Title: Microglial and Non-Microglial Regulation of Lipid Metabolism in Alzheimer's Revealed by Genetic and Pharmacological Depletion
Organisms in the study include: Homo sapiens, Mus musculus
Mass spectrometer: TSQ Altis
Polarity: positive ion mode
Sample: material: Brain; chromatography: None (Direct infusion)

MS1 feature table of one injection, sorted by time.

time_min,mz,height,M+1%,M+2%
0.04,713.9,2.8e5,-,-
0.04,636.8,2.4e5,-,-
0.05,527.8,2.7e5,-,-
0.05,901.3,2.3e5,-,-
0.06,619.8,2.6e5,-,-
0.07,612.5,2.7e5,-,-
0.07,625.8,2.7e5,-,-
0.08,684.0,2.5e5,-,-
0.08,972.0,2.4e5,63,-
0.08,955.0,2.3e5,-,-
0.08,666.8,1.9e5,-,-
0.08,986.7,1.9e5,-,-
0.09,862.8,2.8e5,-,-
0.09,963.2,2.0e5,-,-
0.11,926.9,2.2e5,-,-
0.11,716.8,1.9e5,-,-
0.11,507.7,1.7e5,-,-
0.13,898.8,2.1e5,-,-
0.13,639.7,2.8e5,-,-
0.13,585.0,2.7e5,-,-
0.13,908.7,2.4e5,-,-
0.14,915.6,2.7e5,-,-
0.14,969.3,2.5e5,-,-
0.14,913.9,2.5e5,-,-
0.14,726.2,2.0e5,-,-
0.14,983.8,1.9e5,-,-
0.15,730.6,2.8e5,-,-
0.15,994.5,2.8e5,-,-
0.15,893.9,2.5e5,-,-
0.15,965.1,1.9e5,-,-
0.16,755.7,2.6e5,-,-
0.16,623.8,2.2e5,-,-
0.16,717.9,1.9e5,-,-
0.16,995.0,1.9e5,-,-
0.17,940.0,2.6e5,-,-
0.18,704.0,2.7e5,-,-
0.18,962.0,2.7e5,-,-
0.18,519.5,2.6e5,-,-
0.18,619.7,2.2e5,-,-
0.18,611.8,1.9e5,-,-
0.18,961.1,1.8e5,-,-
0.19,827.8,2.7e5,-,-
0.19,958.8,2.0e5,-,-
0.20,993.2,2.7e5,-,-
0.20,615.7,2.2e5,-,-
0.20,924.0,2.2e5,-,-
0.21,716.2,2.4e5,-,-
0.22,889.0,2.4e5,-,-
0.23,932.1,2.8e5,-,-
0.23,660.0,2.1e5,-,-
0.23,984.7,2.5e5,-,-
0.23,627.7,2.5e5,-,-
0.23,991.2,2.0e5,-,-
0.24,609.0,2.8e5,-,-
0.24,871.3,2.4e5,-,-
0.24,521.8,2.4e5,-,-
0.24,889.9,1.8e5,-,-
0.25,920.2,2.8e5,-,-
0.25,714.0,2.4e5,-,-
0.25,957.1,1.9e5,-,-
0.26,925.8,2.4e5,-,-
0.26,978.7,2.3e5,-,-
0.26,903.3,2.3e5,-,-
0.27,743.2,2.6e5,-,-
0.27,927.7,2.3e5,-,-
0.27,519.9,2.1e5,-,-
0.27,542.2,2.1e5,-,-
0.27,943.2,1.9e5,-,-
0.27,617.9,1.6e5,-,-
0.28,629.1,2.6e5,-,-
0.28,678.0,2.3e5,-,-
0.28,638.8,1.8e5,-,-
0.30,672.8,2.5e5,-,-
0.30,980.0,1.7e5,-,-
0.31,609.8,2.6e5,-,-
0.31,899.2,2.6e5,-,-
0.31,972.8,2.5e5,-,-
0.31,987.2,2.0e5,-,-
0.31,956.8,1.6e5,-,-
0.32,707.8,2.6e5,-,-
0.32,929.0,2.5e5,-,-
0.32,971.1,2.2e5,-,-
0.32,623.9,2.1e5,-,-
0.32,982.8,1.7e5,-,-
0.33,918.3,2.8e5,-,-
0.33,984.5,2.8e5,-,-
0.33,668.7,2.8e5,-,-
0.33,961.4,2.6e5,-,-
0.33,646.6,2.5e5,-,-
0.33,993.0,2.5e5,-,-
0.33,704.8,2.1e5,-,-
0.33,633.0,2.8e5,-,-
0.33,976.4,2.8e5,-,-
0.33,971.4,2.7e5,-,-
0.33,882.1,2.7e5,-,-
0.33,970.6,2.6e5,-,-
0.34,864.2,2.8e5,-,-
0.34,621.9,2.6e5,-,-
0.35,687.1,2.8e5,-,-
0.35,625.9,2.7e5,-,-
